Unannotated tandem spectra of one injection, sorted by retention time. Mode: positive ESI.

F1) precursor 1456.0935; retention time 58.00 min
[339.2844, 17],[340.2859, 5]
[390.2839, 48],[391.2932, 16]
[462.3450, 3],[587.5662, 14]
[588.6136, 12],[710.6564, 4]
[711.6843, 4],[728.5790, 100]
[729.6108, 87],[753.6562, 2]
[754.6913, 4],[755.7137, 3]
[976.8927, 15],[977.8589, 30]

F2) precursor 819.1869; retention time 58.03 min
[106.8476, 2],[146.9816, 28]
[184.0730, 50],[185.0778, 2]
[613.5549, 17],[614.5583, 5]
[626.9499, 2],[635.5350, 41]
[636.5399, 25],[689.7599, 2]
[759.5282, 100],[760.5331, 62]

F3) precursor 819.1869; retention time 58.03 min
[183.9939, 3],[625.1345, 3]
[634.8450, 2],[635.7235, 3]
[699.2615, 6],[712.4329, 5]
[713.2204, 20],[729.0576, 11]
[759.6395, 100],[760.6497, 56]
[787.2173, 6],[801.2253, 7]

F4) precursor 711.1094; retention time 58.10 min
[146.9817, 3],[147.0655, 5]
[149.0447, 12],[221.0842, 8]
[239.0948, 2],[281.0508, 2]
[292.2994, 100],[293.3029, 16]
[400.9836, 7],[460.9504, 7]
[534.9691, 19]

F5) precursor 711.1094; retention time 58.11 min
[221.0512, 22],[281.1407, 5]
[292.3253, 100],[293.3092, 19]
[355.1221, 8],[401.1203, 7]
[415.1044, 15],[446.3795, 3]
[460.9946, 4],[475.1514, 3]
[489.1260, 35],[535.0543, 8]
[549.1300, 43],[564.6366, 18]
[565.7145, 4],[586.6568, 15]
[587.6579, 4],[623.1121, 89]

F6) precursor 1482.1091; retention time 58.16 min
[719.7521, 20],[720.6769, 100]
[734.8044, 37],[735.8168, 16]
[736.7560, 18],[746.7211, 13]
[747.7600, 20],[748.7795, 12]
[753.5883, 13],[754.7264, 8]
[761.8783, 12],[762.7935, 85]
[764.0326, 8],[776.7709, 19]
[903.6979, 10],[945.9340, 17]
[1335.9645, 9],[1423.2693, 11]

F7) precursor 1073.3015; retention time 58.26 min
[280.9699, 17],[283.0880, 7]
[340.9645, 12],[355.0723, 52]
[356.0835, 22],[357.1091, 28]
[371.0991, 12],[372.1672, 8]
[429.0764, 29],[430.1490, 13]
[431.1392, 17],[445.2078, 11]
[447.2050, 7],[503.1116, 17]
[504.0853, 18],[505.1109, 18]
[1037.9353, 10],[1039.1129, 100]

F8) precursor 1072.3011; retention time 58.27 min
[266.9295, 9],[280.9667, 25]
[285.0376, 4],[298.9727, 5]
[325.0368, 4],[341.0202, 21]
[355.0702, 87],[359.0307, 4]
[371.0670, 23],[429.0836, 62]
[445.1059, 23],[503.1176, 48]
[519.1766, 5],[577.1451, 12]
[799.1870, 4],[815.1920, 5]
[1034.8677, 4],[1037.0469, 100]

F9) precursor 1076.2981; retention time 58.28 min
[281.0493, 10],[355.1053, 28]
[356.0997, 23],[357.1094, 32]
[358.1301, 12],[371.0982, 8]
[373.1365, 8],[429.1254, 17]
[430.1746, 16],[431.1663, 20]
[432.1274, 9],[433.1667, 8]
[447.2170, 9],[504.1819, 10]
[505.1672, 19],[506.2007, 11]
[1039.8527, 13],[1041.2008, 100]

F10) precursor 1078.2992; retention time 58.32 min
[1063.2407, 100]

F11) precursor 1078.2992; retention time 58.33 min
[283.0391, 9],[355.1485, 18]
[356.1259, 19],[357.1264, 33]
[358.0942, 19],[359.1168, 15]
[373.2014, 9],[430.1849, 7]
[431.1728, 18],[432.1548, 15]
[433.1962, 14],[504.2676, 8]
[505.2081, 12],[506.3016, 12]
[507.2281, 12],[1027.1167, 7]
[1042.1277, 18],[1043.2452, 100]

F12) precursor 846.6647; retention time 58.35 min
[184.0389, 25],[659.6952, 2]
[660.8118, 4],[661.7491, 27]
[663.7533, 5],[705.7490, 11]
[743.1797, 3],[786.8154, 12]
[787.7150, 67],[788.7194, 100]
[789.3237, 4],[828.8707, 4]

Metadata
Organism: Homo sapiens
Mass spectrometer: LTQ Orbitrap Velos
Time: 24 hours
Treatment: mock infection
Method: lipidomics, positive mode
Material: Calu-3 2B4 cells
Dataset: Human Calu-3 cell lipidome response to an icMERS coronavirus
